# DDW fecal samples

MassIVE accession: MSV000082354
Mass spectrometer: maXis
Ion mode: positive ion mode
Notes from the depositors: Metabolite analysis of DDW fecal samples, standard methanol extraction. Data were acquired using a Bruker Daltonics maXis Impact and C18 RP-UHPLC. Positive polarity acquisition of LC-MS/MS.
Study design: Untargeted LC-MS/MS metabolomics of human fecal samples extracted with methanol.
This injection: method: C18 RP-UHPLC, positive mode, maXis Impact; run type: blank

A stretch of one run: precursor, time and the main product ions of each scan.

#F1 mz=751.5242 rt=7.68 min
'337.1115','10';'386.1837','6';'749.4564','22';'749.5123','21';'751.5225','999'

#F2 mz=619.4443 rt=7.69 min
'269.9362','36';'289.9431','39';'311.9485','20';'331.9570','63';'351.9622','42';'352.9451','20';'353.9568','24';'373.9671','25';'393.9726','135';'395.9683','24';'413.9804','93';'415.9753','102';'455.9909','116';'457.9876','27';'475.9961','137';'477.9928','248';'478.9883','27';'540.0093','566';'541.0110','53';'558.0201','201';'617.4265','41';'619.4438','999'

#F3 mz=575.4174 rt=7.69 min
'105.0344','79';'149.0607','157';'150.0634','8';'163.0771','108';'164.0775','5';'193.0874','12';'337.1084','6';'399.1479','8';'573.3495','11';'573.4008','89';'573.8474','5';'575.4175','999'

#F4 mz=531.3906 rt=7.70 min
'149.0593','5';'362.2317','7';'529.1898','6';'529.3740','109';'531.3897','999'

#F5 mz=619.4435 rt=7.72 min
'289.9428','21';'291.9401','13';'331.9565','31';'351.9627','27';'353.9565','15';'373.9667','12';'391.9756','12';'393.9749','46';'395.9705','11';'411.9856','11';'413.9793','36';'415.9769','40';'455.9903','53';'457.9866','13';'475.9969','74';'477.9936','110';'478.9928','11';'540.0094','294';'541.0118','24';'558.0208','119';'617.4304','18';'619.4438','999'

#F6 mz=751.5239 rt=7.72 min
'748.9387','7';'749.4503','8';'749.5045','6';'749.9567','6';'751.5234','999'

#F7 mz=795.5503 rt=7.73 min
'366.1458','6';'606.5603','11';'607.5618','12';'793.4666','6';'793.5413','5';'795.5502','999'

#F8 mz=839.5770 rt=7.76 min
'837.5576','49';'839.5775','999'

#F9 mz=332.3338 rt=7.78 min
'91.0547','496';'240.2705','999';'241.2730','122';'242.2824','31';'332.3346','812'

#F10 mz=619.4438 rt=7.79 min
'269.9380','8';'287.9497','9';'289.9442','13';'290.9278','8';'329.9617','8';'331.9549','22';'333.9498','7';'349.9646','9';'351.9622','16';'353.9583','11';'393.9732','45';'413.9803','31';'415.9778','23';'455.9895','36';'457.9849','9';'475.9954','44';'477.9922','70';'478.9902','7';'540.0100','186';'541.0127','17';'558.0208','68';'619.4436','999'

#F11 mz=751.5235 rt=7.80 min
'749.4451','8';'749.4980','8';'751.5225','999'

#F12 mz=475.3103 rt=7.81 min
'95.0870','26';'133.0864','53';'177.1123','40';'251.0842','32';'411.1292','30';'413.1504','44';'415.2007','29';'431.1603','76';'449.1707','63';'450.1734','22';'472.3013','226';'472.8011','127';'473.3485','590';'475.3094','999'

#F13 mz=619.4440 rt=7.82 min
'287.9486','8';'289.9454','12';'291.9403','7';'321.2434','18';'331.9549','17';'333.9519','6';'351.9628','11';'353.9557','6';'373.9671','6';'393.9725','34';'395.9660','9';'413.9791','23';'415.9746','22';'455.9910','30';'457.9864','7';'475.9969','39';'477.9931','61';'478.9950','6';'540.0098','153';'541.0128','9';'558.0212','56';'619.4440','999'

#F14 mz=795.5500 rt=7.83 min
'795.5500','999'

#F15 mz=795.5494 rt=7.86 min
'501.2583','24';'607.5705','6';'795.5500','999'

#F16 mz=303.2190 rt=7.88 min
'71.0145','225';'89.0245','999';'90.0279','42';'99.0093','58';'117.0181','29';'145.0871','230';'155.0708','22'

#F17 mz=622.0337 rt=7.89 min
'325.2012','610';'477.9942','32';'540.0101','86';'558.0212','28';'619.4445','999';'620.4474','412';'622.0339','766'

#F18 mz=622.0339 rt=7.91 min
'325.2005','63';'477.9922','26';'540.0105','77';'558.0200','30';'619.4444','999';'620.4478','402';'622.0335','734'

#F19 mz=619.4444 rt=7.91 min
'331.9569','7';'351.9651','6';'393.9741','14';'413.9798','11';'415.9765','11';'455.9887','14';'475.9970','18';'477.9926','27';'540.0093','73';'541.0116','6';'558.0206','25';'619.4442','999'

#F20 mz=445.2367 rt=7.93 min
'159.0183','24';'177.0297','46';'179.0690','220';'217.9753','21';'231.0410','25';'259.0360','178';'277.0477','32';'287.1035','54';'289.1185','23';'315.0990','240';'316.1023','38';'333.1099','146';'343.1678','53';'345.1836','25';'371.1631','56';'389.1729','319';'390.1764','55';'443.3379','999';'445.2363','676'

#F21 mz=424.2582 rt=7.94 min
'134.9850','208';'152.9958','611';'153.9987','21';'162.9801','413';'180.9909','999';'181.9945','48';'199.0017','127';'237.0536','35'

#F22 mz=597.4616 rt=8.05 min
'89.0603','92';'133.0870','168';'177.1143','69';'261.1161','58';'311.2593','89';'375.1456','449';'376.1474','94';'396.3730','40';'414.3836','43';'473.2162','279';'474.2222','97';'563.3217','111';'595.2560','999'

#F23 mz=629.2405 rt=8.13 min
'109.1006','16';'133.1003','19';'145.1041','16';'163.0763','27';'189.0188','14';'261.1107','263';'262.1125','43';'325.2026','44';'337.1142','19';'381.3551','25';'382.3574','48';'400.3668','44';'409.1296','222';'409.3462','14';'410.1338','43';'427.3602','32';'428.3648','61';'507.2022','91';'508.2026','22';'627.4435','15';'629.2401','999'

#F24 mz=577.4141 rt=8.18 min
'303.1896','63';'397.3493','632';'398.3528','199';'399.3546','26';'415.3577','27';'575.4167','999';'577.4176','70'

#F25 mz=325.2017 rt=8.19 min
'85.1021','26';'184.2070','101';'186.2234','999';'187.2265','95';'325.1994','50'

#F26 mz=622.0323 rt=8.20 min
'289.9449','8';'329.9615','5';'331.9574','11';'333.9511','6';'351.9622','11';'353.9595','5';'393.9734','26';'413.9799','15';'415.9749','15';'455.9899','21';'475.9974','29';'477.9927','49';'478.9932','5';'540.0090','120';'541.0104','15';'558.0206','41';'559.0216','6';'619.4410','10';'622.0325','999'

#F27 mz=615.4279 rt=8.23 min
'133.0985','20';'159.1140','24';'241.1962','18';'325.2012','41';'337.1013','24';'395.3700','57';'397.3729','23';'615.4280','999'

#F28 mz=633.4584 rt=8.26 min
'348.2652','16';'630.2420','19';'630.3967','16';'631.4235','116';'633.4590','999'

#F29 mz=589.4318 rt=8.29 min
'409.3497','297';'410.3537','87';'411.3648','24';'427.3665','14';'558.0169','17';'589.4315','999'

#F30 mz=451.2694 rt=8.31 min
'395.2058','100';'396.2221','22';'449.2469','27';'451.2699','999'

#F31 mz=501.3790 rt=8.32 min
'499.3773','268';'501.3793','999'

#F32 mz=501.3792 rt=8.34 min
'142.0846','55';'154.0872','76';'498.2944','152';'499.2984','68';'499.3783','232';'501.3790','999'

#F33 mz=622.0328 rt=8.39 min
'269.9372','5';'289.9453','11';'291.9385','6';'331.9553','12';'351.9631','12';'353.9539','6';'393.9746','19';'413.9807','18';'415.9730','16';'455.9889','23';'457.9880','7';'475.9961','25';'477.9914','43';'540.0092','108';'541.0132','13';'558.0209','39';'622.0326','999'

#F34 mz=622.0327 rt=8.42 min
'289.9439','7';'331.9541','15';'351.9629','11';'353.9573','6';'393.9726','27';'395.9700','7';'413.9785','16';'415.9771','17';'455.9890','20';'457.9857','7';'475.9966','31';'477.9933','48';'540.0087','119';'541.0101','17';'558.0197','46';'559.0223','5';'622.0322','999'

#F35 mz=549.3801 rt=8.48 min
'375.1758','124';'421.2362','49';'546.4070','85';'547.3591','89';'549.3790','999'

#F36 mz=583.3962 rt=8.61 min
'558.0210','30';'580.3932','28';'583.3978','999'

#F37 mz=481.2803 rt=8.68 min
'425.2187','146';'426.2235','50';'481.2798','999'

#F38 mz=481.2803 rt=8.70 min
'425.2147','118';'481.2810','999'

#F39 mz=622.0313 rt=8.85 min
'269.9376','5';'287.9480','5';'289.9439','10';'291.9394','5';'331.9542','13';'351.9608','12';'353.9560','6';'393.9718','26';'395.9680','5';'413.9782','21';'415.9745','18';'455.9896','24';'457.9848','8';'475.9955','30';'477.9908','47';'478.9902','5';'540.0080','127';'541.0081','17';'558.0187','44';'559.0216','6';'622.0311','999'

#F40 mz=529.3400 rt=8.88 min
'151.0759','98';'169.0491','130';'177.0555','562';'178.0565','66';'179.0700','301';'181.0515','45';'195.0659','230';'205.0519','202';'207.0664','144';'223.0607','976';'224.0625','73';'233.0450','41';'241.0701','124';'251.0557','999';'251.1248','35';'252.0601','202';'269.0666','220';'279.1229','112';'297.1346','65';'307.1180','45';'325.1321','81';'526.3693','39'

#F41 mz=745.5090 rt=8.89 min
'184.0735','30';'365.1423','22';'742.4957','21';'743.3802','20';'743.4598','28';'745.5113','999'

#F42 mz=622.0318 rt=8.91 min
'289.9428','8';'331.9550','10';'351.9623','9';'353.9574','8';'393.9721','25';'395.9704','5';'413.9784','18';'415.9738','15';'455.9899','22';'457.9850','8';'475.9956','23';'477.9914','49';'540.0090','116';'541.0123','15';'558.0184','45';'559.0260','5';'622.0316','999'

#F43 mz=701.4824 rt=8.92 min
'184.0744','16';'542.4479','18';'605.5517','58';'606.5558','16';'699.4452','35';'701.4852','999'

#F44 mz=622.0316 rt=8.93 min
'287.9496','5';'289.9462','7';'331.9538','13';'351.9626','11';'353.9562','9';'393.9717','30';'413.9768','17';'415.9742','19';'455.9892','19';'457.9842','7';'475.9950','26';'477.9908','45';'478.9909','6';'540.0081','118';'541.0117','16';'558.0181','42';'559.0192','5';'622.0314','999'

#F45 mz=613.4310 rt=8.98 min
'203.0154','60';'308.1497','54';'328.2269','47';'595.5555','60';'610.3447','54';'610.4380','58';'611.4152','71';'613.4307','999'

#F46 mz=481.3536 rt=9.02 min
'479.3515','51';'481.3563','999'

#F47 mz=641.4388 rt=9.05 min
'311.3043','28';'641.4367','999'

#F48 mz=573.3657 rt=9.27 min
'139.0431','33';'165.0184','130';'167.0343','56';'183.0289','259';'184.0308','35';'190.9954','67';'209.0086','55';'211.0249','177';'237.0066','44';'239.0160','120';'240.0227','42';'255.0169','49';'257.0301','999';'258.0333','169';'259.0377','30';'265.0721','34';'571.3644','33'

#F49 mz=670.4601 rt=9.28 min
'407.2055','170';'408.2111','58';'617.3136','46';'667.5115','61';'668.5225','42';'670.4588','999'

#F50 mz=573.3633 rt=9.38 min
'111.0451','34';'139.0390','113';'165.0198','89';'167.0345','63';'183.0290','232';'211.0230','199';'212.0266','46';'239.0196','276';'257.0292','999';'258.0370','103';'571.3585','46';'571.4240','52'

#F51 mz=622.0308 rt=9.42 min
'289.9442','6';'290.9262','6';'291.9393','5';'329.9575','6';'331.9534','12';'333.9503','5';'351.9598','10';'393.9729','25';'413.9782','16';'415.9726','17';'455.9896','20';'457.9852','7';'475.9952','26';'477.9901','47';'478.9879','5';'540.0074','121';'541.0102','14';'558.0172','40';'559.0231','6';'622.0304','999'

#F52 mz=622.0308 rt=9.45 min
'289.9420','8';'331.9553','13';'351.9612','11';'353.9570','6';'373.9638','6';'393.9716','26';'413.9783','18';'415.9737','18';'455.9893','23';'457.9841','8';'475.9948','30';'477.9909','48';'478.9904','5';'540.0070','113';'541.0098','14';'558.0181','45';'622.0303','999'

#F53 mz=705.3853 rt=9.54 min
'361.1638','166';'362.1600','51';'365.1352','57';'447.2029','126';'476.2420','174';'605.5541','123';'606.5508','52';'649.3311','150';'650.3425','41';'702.4535','151';'702.9445','57';'703.4719','135';'703.5370','61';'705.3820','999'

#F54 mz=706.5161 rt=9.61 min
'108.0873','515';'117.0908','312';'175.1330','934';'233.1760','200';'333.0346','234';'357.2634','205';'563.4956','216';'577.2621','205';'651.3367','999';'652.3428','502';'702.9489','536';'703.4587','427'

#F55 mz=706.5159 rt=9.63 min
'87.0443','249';'108.0862','311';'115.0756','382';'117.0926','226';'157.1242','299';'175.1348','612';'184.0746','276';'233.1736','269';'365.1424','237';'521.2047','200';'533.2780','193';'577.2620','516';'605.5605','435';'606.5598','200';'651.3376','999';'652.3372','274';'702.9551','184';'703.4694','709';'703.5545','175';'703.9553','189';'704.4843','186'

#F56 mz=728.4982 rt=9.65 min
'337.1063','32';'393.3030','19';'505.3300','18';'671.3506','23';'724.9724','25';'725.4118','43';'725.4749','39';'725.5472','28';'726.4282','20';'726.5058','19';'728.5003','999'

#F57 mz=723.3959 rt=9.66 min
'337.1049','119';'611.2802','41';'667.3333','112';'668.3361','92';'721.4701','60';'721.5086','75';'723.3940','999'

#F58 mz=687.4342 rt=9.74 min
'179.0343','96';'205.0144','34';'207.0300','108';'221.0093','51';'223.0241','126';'224.0276','33';'225.0405','280';'249.0040','117';'251.0181','201';'267.0150','55';'269.0286','124';'279.0146','46';'295.0092','88';'297.0254','999';'298.0290','113';'299.0317','28';'313.0199','56';'315.0358','510';'316.0393','79';'323.0793','34';'371.0996','95';'427.1564','30'

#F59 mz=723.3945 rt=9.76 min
'337.1055','41';'521.2809','33';'537.1976','17';'555.2034','25';'593.2654','25';'593.3324','24';'594.3310','17';'611.2697','85';'612.2681','21';'621.3243','28';'622.3420','18';'663.4926','17';'667.3320','208';'668.3404','102';'669.3453','29';'721.4163','77';'721.4949','43';'723.3949','999'

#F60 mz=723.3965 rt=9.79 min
'337.1137','28';'521.2747','44';'593.3321','69';'594.2394','25';'611.2761','51';'612.2710','23';'621.3240','42';'667.3318','105';'668.3289','41';'720.4763','27';'721.4127','42';'721.4996','46';'723.3922','999'

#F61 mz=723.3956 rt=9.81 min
'465.2108','24';'491.3454','20';'521.2718','31';'537.1968','18';'555.2076','26';'593.3311','40';'611.2656','104';'612.2672','41';'621.3280','24';'667.3334','274';'668.3304','130';'669.3453','20';'720.4778','26';'721.5201','33';'723.3939','999'

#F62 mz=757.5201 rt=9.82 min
'184.0762','38';'277.1079','15';'349.0594','30';'405.1211','15';'433.1870','16';'754.4926','18';'754.5471','16';'755.4775','20';'755.5817','14';'757.5211','999'

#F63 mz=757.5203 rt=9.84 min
'184.0733','28';'277.1064','18';'321.0611','18';'349.0562','32';'365.1364','21';'377.1236','20';'754.5059','16';'755.4969','23';'755.5532','20';'757.5191','999'
